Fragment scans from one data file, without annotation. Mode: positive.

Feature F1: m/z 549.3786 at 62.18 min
msms = [(549.379,100),(527.318,87),(505.360,70),(518.984,38),(541.001,29)]
